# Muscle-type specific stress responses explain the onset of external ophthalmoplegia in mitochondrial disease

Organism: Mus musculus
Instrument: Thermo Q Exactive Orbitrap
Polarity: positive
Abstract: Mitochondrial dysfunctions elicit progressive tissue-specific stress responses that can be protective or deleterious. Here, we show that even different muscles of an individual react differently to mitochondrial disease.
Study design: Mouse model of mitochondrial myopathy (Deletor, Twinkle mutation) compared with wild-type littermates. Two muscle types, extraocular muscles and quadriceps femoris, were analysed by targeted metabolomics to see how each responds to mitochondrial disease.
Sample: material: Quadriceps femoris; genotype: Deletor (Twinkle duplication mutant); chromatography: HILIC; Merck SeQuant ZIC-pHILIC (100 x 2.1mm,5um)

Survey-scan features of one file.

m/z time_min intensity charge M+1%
82.053 15.02 5.2e5 - -
102.091 15.02 4.2e5 - -
315.188 15.02 3.9e5 - -
81.045 15.02 3.0e5 - -
60.056 15.02 2.9e5 - -
86.060 15.02 2.6e5 - -
56.050 15.02 2.0e5 - -
101.107 15.02 1.7e5 - -
128.071 15.04 2.9e5 - -
358.201 15.06 2.4e6 1 16
301.191 15.06 2.4e5 2 23
147.108 15.08 5.0e5 - -
147.065 15.08 1.6e5 - -
147.104 15.08 1.2e5 - -
59.061 15.12 1.4e6 - -
61.040 15.12 1.2e6 - -
300.690 15.12 8.5e5 1 7
99.092 15.12 1.6e5 - -
156.077 15.14 1.4e6 - -
203.223 15.14 1.1e6 1 9
169.095 15.14 6.2e5 - -
252.163 15.14 2.2e5 - -
210.109 15.14 2.1e5 - -
130.081 15.14 2.1e5 - -
162.113 15.14 1.8e5 - -
413.165 15.14 1.6e5 - -
213.094 15.14 1.5e5 - -
251.135 15.14 1.4e5 - -
168.069 15.14 1.4e5 - -
207.092 15.14 1.2e5 - -
59.061 15.18 1.2e6 - -
267.059 15.20 1.9e5 - -
114.066 15.26 2.8e6 - -
176.962 15.40 1.4e5 - -
83.060 15.46 1.4e6 - -
125.038 15.50 1.5e5 - -
83.060 15.54 1.5e6 - -
104.071 15.56 1.3e6 - -
59.061 15.60 1.5e6 - -
175.111 15.60 5.5e5 - -
70.065 15.62 4.5e5 - -
175.108 15.62 3.2e5 - -
212.087 15.64 1.3e5 - -
386.207 15.66 1.3e6 1 13
235.098 15.66 1.6e5 - -
295.066 15.66 1.3e5 - -
83.060 15.68 1.7e6 - -
59.061 15.68 1.6e6 - -
176.117 15.68 1.5e6 1 5
104.071 15.68 1.4e6 - -
349.231 15.68 1.2e6 1 13
203.223 15.68 6.6e5 1 13
70.065 15.68 6.6e5 - -
136.022 15.68 4.6e5 - -
139.123 15.68 4.3e5 - -
82.053 15.68 4.2e5 - -
197.101 15.68 3.8e5 - -
368.197 15.68 1.8e5 - -
209.154 15.68 1.6e5 - -
523.342 15.68 1.4e5 - -
295.078 15.68 1.4e5 - -
371.200 15.68 1.3e5 - -
447.208 15.68 1.3e5 - -
130.098 15.70 1.1e6 1 5
238.115 15.70 4.6e5 1 12
127.098 15.70 2.5e5 - -
145.109 15.70 1.2e5 - -
175.132 15.71 1.4e5 - -
175.058 15.75 2.1e5 - -
56.050 15.75 1.5e5 - -
60.056 15.77 1.4e5 - -
393.042 15.77 1.2e5 - -
175.183 15.79 1.8e5 - -
123.055 15.85 1.1e6 - -
114.066 15.89 2.8e6 - -
59.061 15.89 1.5e6 - -
104.071 15.89 1.2e6 - -
123.040 15.99 9.8e5 1 13
137.046 15.99 4.2e5 - -
178.134 15.99 2.3e5 - -
176.962 15.99 1.8e5 - -
203.007 16.01 6.9e5 - -
218.984 16.01 1.6e5 - -
104.071 16.11 1.5e6 - -
104.071 16.17 1.7e6 - -
123.055 16.17 1.4e6 - -
100.112 16.17 1.5e5 - -
189.135 16.19 3.6e5 1 9
300.984 16.19 1.4e5 - -
255.098 16.27 1.5e5 - -
59.061 16.47 1.3e6 - -
139.123 16.47 3.8e5 - -
83.060 16.51 1.4e6 - -
114.066 16.59 2.9e6 - -
104.071 16.59 1.7e6 - -
90.055 16.59 6.2e5 - -
164.067 16.59 3.2e5 - -
137.046 16.63 4.0e5 - -
137.071 16.69 1.1e6 - -
139.123 16.73 3.3e5 - -
137.071 16.75 1.3e6 1 7
83.060 16.77 1.2e6 - -
118.086 16.93 2.9e6 - -
104.071 16.93 1.5e6 - -
123.055 16.93 1.4e6 - -
59.061 16.99 1.3e6 - -
139.123 17.05 3.9e5 - -
291.640 17.05 1.3e5 - -
259.957 17.11 1.3e5 - -
104.071 17.13 1.4e6 - -
139.123 17.15 4.4e5 - -
61.040 17.25 1.1e6 - -
136.022 17.27 3.7e5 - -
114.066 17.35 2.9e6 - -
141.051 17.35 2.4e5 - -
118.086 17.37 2.8e6 - -
136.022 17.37 4.0e5 - -
114.066 17.41 2.4e6 - -
104.071 17.41 1.1e6 - -
83.060 17.41 8.6e5 - -
59.061 17.49 1.2e6 - -
123.040 17.53 8.7e5 - -
139.123 17.53 4.7e5 - -
137.046 17.53 3.8e5 - -
104.071 17.63 1.1e6 - -
123.040 17.71 7.2e5 - -
114.066 17.79 2.6e6 - -
139.123 17.79 3.9e5 - -
114.066 17.93 2.9e6 - -
83.060 17.93 8.9e5 - -
284.197 17.95 7.1e5 - -
300.646 17.95 1.9e5 - -
212.085 17.95 1.5e5 - -
123.040 18.03 1.0e6 - -
137.046 18.11 4.0e5 - -
104.071 18.19 1.4e6 - -
59.061 18.29 1.5e6 - -
118.086 18.33 2.7e6 - -
123.055 18.33 1.4e6 - -
123.040 18.33 9.6e5 - -
83.060 18.33 8.5e5 - -
136.022 18.33 4.5e5 - -
199.990 18.33 1.9e5 - -
61.040 18.35 1.2e6 - -
139.123 18.47 4.6e5 - -
114.066 18.49 2.3e6 - -
104.071 18.49 1.1e6 - -
61.040 18.57 1.2e6 - -
83.060 18.59 8.6e5 - -
90.055 18.59 5.5e5 1 3
59.061 18.65 1.4e6 - -
61.040 18.65 1.1e6 - -
137.046 18.75 3.1e5 - -
160.076 18.75 1.8e5 1 18
61.040 18.77 1.1e6 - -
143.040 18.77 7.0e5 - -
139.123 18.77 5.0e5 1 11
212.087 18.87 1.3e5 - -
114.066 18.91 2.7e6 - -
136.022 18.91 3.9e5 - -
118.086 19.07 2.7e6 - -
104.071 19.07 1.5e6 - -
83.060 19.09 8.5e5 - -
104.071 19.25 1.4e6 - -
123.055 19.25 1.3e6 - -
104.071 19.47 1.3e6 - -
59.061 19.47 1.1e6 - -
83.060 19.47 7.4e5 - -
139.123 19.47 5.6e5 - -
136.022 19.47 4.2e5 - -
137.046 19.47 3.5e5 - -
114.066 19.57 2.9e6 - -
123.055 19.57 1.4e6 - -
104.071 19.57 1.3e6 - -
104.071 19.69 1.5e6 - -
198.001 19.77 2.2e5 - -
97.991 19.77 1.6e5 - -
139.123 19.79 5.0e5 - -
136.022 19.79 4.2e5 - -
212.085 19.79 1.5e5 - -
114.066 19.93 2.9e6 - -
123.055 19.93 1.4e6 - -
83.060 19.93 8.3e5 - -
141.051 19.93 2.6e5 - -
171.113 19.95 2.2e6 - -
143.040 19.95 8.3e5 - -
139.123 19.95 5.4e5 - -
136.022 19.95 4.4e5 - -
137.046 19.95 3.7e5 - -
124.041 19.95 1.2e5 - -
214.090 19.97 1.6e6 1 8
195.088 19.97 2.2e5 - -
197.017 19.97 2.2e5 - -
212.106 19.97 1.5e5 - -
166.046 19.97 1.4e5 - -
59.061 20.09 1.7e6 - -
104.071 20.15 1.9e6 - -
123.055 20.15 1.8e6 - -
61.040 20.15 1.6e6 - -
123.040 20.15 1.0e6 - -
